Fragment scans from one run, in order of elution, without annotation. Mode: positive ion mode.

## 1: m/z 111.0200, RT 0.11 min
106.0147 7
98.0071 22
97.0094 99
96.0092 9
89.0019 24
88.0231 34
88.0042 100
87.0040 52
79.0180 32
70.0127 3
56.9652 24

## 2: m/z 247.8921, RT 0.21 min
241.9388 6
237.9083 24
224.9279 7
223.9284 100
221.9316 9
196.1161 7
181.9192 8
179.9032 6
155.9750 6
96.0937 5
84.9598 27
83.8861 7

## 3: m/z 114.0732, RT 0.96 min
91.0573 100
90.9476 6
73.0470 18
72.9373 8
55.9348 15

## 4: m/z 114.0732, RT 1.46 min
91.0573 100
90.9476 5
73.0470 17
72.9373 7
55.9348 11

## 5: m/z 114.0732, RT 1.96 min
91.0573 100
90.9476 5
73.0470 17
72.9373 7
55.9348 12

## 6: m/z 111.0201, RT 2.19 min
106.0147 9
98.0071 23
97.0094 96
96.0092 6
89.0018 25
88.0230 35
88.0042 100
87.0040 33
79.0180 37
70.0127 4
56.9652 29

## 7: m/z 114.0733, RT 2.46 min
91.0573 100
90.9477 6
73.0470 17
72.9373 7
55.9349 12

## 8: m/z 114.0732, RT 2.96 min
91.0573 100
90.9476 4
73.0470 18
72.9373 6
55.9348 10

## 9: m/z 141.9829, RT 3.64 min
139.9878 4
131.9742 36
120.0236 28
118.9676 44
116.9721 12
113.9636 50
108.9582 8
97.0284 9
97.0076 7
90.9476 20
88.0231 100
79.0180 95
72.9374 23
70.0128 6
59.9306 6
56.9652 11
56.9427 6
55.9349 4

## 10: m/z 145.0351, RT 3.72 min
122.0192 100
121.9661 38
120.9808 19
118.9673 6
116.9719 4
102.9702 24
97.0076 10
84.9598 69
62.9294 7

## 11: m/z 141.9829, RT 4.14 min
131.9742 17
120.0235 12
118.9675 26
116.9721 7
113.9636 22
108.9585 3
97.0285 8
90.9476 9
88.0232 100
79.0180 88
72.9374 11
70.0127 8
59.9306 5
56.9653 11

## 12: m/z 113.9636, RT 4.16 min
99.0059 4
93.0366 3
91.0573 100
90.9477 5
90.0007 4
80.0345 4
73.0470 16
72.9373 7
71.0293 10
55.9349 5

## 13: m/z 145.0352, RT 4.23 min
122.0192 100
121.9661 55
120.9808 17
118.9674 5
116.9719 3
103.9556 4
102.9702 20
97.0076 9
90.0196 6
84.9598 55
81.0144 4
62.9294 9

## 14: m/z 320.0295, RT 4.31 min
282.9885 15
281.9901 100
266.9592 6
265.9594 62
264.9752 6
263.9794 34
255.8791 4
242.9433 11
240.9645 12
108.9906 3
84.9594 3

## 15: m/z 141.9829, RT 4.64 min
131.9742 9
120.0236 6
118.9674 22
116.9718 6
113.9636 15
97.0284 8
90.9476 5
88.0231 100
79.0180 93
72.9374 7
70.0128 8
56.9652 11

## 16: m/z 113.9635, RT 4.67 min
113.9637 9
108.9582 16
108.0112 5
100.0242 6
100.0058 27
99.0059 45
96.0807 4
91.0573 28
91.0006 27
90.9476 38
90.0007 37
83.0604 14
80.0345 45
73.0470 4
72.9373 54
71.9405 4
71.0293 100
55.9348 31

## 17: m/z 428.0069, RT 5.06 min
346.0359 29
334.0364 17
332.0192 22
320.0557 7
318.0414 6
306.0366 4
305.0325 100
245.1038 15
214.0842 35
204.9541 3
175.0208 4
99.1106 3
87.0637 4
86.0964 4
81.9851 3

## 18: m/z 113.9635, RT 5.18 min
113.9636 9
108.9581 14
108.0110 4
100.0239 5
100.0057 23
99.0059 38
91.0572 8
91.0006 23
90.9476 37
90.0007 32
83.0604 10
80.0345 40
72.9373 52
71.9404 3
71.0293 100
55.9348 17

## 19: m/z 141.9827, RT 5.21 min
131.9741 10
120.0233 4
118.9673 19
116.9718 5
113.9636 14
97.0283 9
90.9476 6
88.0231 100
79.0179 89
72.9373 7
70.0127 8
56.9652 10

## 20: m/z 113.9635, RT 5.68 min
113.9636 6
108.9581 11
108.0112 4
100.0244 4
100.0058 20
99.0059 33
91.0572 6
91.0006 26
90.9476 31
90.0007 34
83.0604 14
80.0344 39
72.9373 39
71.0293 100
55.9348 11

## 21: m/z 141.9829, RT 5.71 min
131.9742 7
118.9673 17
116.9718 4
113.9636 12
97.0284 7
90.9476 4
88.0231 100
79.0180 96
72.9373 5
70.0127 9
56.9652 11

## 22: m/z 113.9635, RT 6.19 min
113.9635 4
108.9582 7
100.0242 5
100.0058 17
99.0059 28
91.0572 4
91.0007 23
90.9477 14
90.0007 27
83.0604 13
80.0345 36
72.9373 22
71.0293 100
55.9348 8

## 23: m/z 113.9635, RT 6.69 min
108.9582 4
100.0242 5
100.0058 11
99.0060 22
91.0007 18
90.9477 9
90.0007 19
83.0604 12
80.0345 39
72.9373 12
71.0294 100
62.0241 3
55.9348 3

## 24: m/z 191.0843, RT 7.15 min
191.0836 100
167.9770 16
166.9877 14
159.9690 21
158.9612 15
148.9773 22
145.9682 13
141.9585 13
139.9820 11
131.9741 54
128.0192 14
123.9642 14
121.9660 12
113.9636 80
105.9628 21
96.9954 15
72.9374 14
71.0605 20

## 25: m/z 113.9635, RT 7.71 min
100.0241 5
100.0058 14
99.0058 22
91.0008 21
90.9476 4
90.0007 18
83.0604 14
80.0345 42
72.9374 5
71.0293 100
59.0607 4

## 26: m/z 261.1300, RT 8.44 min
261.1308 100
255.0915 6
237.9081 13
194.0104 8
182.9242 5
160.1073 6
90.9766 33

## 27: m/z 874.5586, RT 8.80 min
806.5593 10
748.4952 6
747.4913 9
648.0238 5
624.9669 5
623.4999 29
601.5169 9
600.3085 5
520.4130 6
482.9387 5
184.0731 71
146.9817 100
102.9878 5
97.1014 4
86.0964 63
57.0703 5

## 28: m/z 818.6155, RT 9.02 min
184.0732 100
146.9815 12
124.9998 5
86.0964 18

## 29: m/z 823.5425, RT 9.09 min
717.9900 3
392.3846 3
184.0731 100
162.9552 10
146.9821 5
124.9999 6
86.0964 31

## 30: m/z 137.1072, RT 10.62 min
137.1071 100
56.5546 4

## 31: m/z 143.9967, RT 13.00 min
122.0191 3
121.9660 27
120.9807 3
102.9701 4
97.0283 3
88.0231 76
84.9597 13
79.0180 100
70.0127 11
62.9294 4
56.9652 13

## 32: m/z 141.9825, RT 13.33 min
137.9708 10
131.9742 70
120.0236 32
118.9677 22
116.9727 5
113.9636 100
108.9582 14
101.9499 4
97.0286 7
97.0076 9
90.9476 40
88.0231 75
79.0180 74
72.9373 45
70.0128 5
56.9653 7
56.9427 11
55.9348 4

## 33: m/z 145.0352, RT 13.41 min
122.0192 100
121.9661 29
120.9808 22
118.9673 5
102.9702 28
97.0075 9
84.9598 82
62.9294 5
56.9652 5

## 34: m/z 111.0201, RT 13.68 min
106.0148 8
98.0072 24
97.0095 100
96.0093 11
89.0019 21
88.0231 48
88.0042 98
87.0041 61
79.0180 47
70.0127 4
56.9652 35

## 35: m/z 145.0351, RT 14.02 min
138.9911 4
122.0192 94
121.9661 21
120.9807 28
118.9674 6
116.9721 3
102.9702 35
97.0076 10
84.9597 100
62.9294 3
56.9652 4

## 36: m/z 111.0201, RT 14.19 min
106.0147 8
98.0071 24
97.0095 100
96.0093 9
89.0019 23
88.0231 40
88.0042 100
87.0041 52
79.0180 41
70.0128 3
56.9652 31

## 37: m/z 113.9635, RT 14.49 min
113.9636 3
108.9582 6
91.0573 100
90.9477 16
73.0470 18
72.9373 23
55.9348 25

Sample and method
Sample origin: Homo sapiens
Acquired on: Q Exactive
Study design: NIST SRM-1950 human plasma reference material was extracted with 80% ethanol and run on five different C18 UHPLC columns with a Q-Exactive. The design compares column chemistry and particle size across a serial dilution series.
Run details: dose: dilution factor 625; method: Luna 1.6 um C18 PS; material: serum (NIST SRM 1950); extract: 80% ethanol
Data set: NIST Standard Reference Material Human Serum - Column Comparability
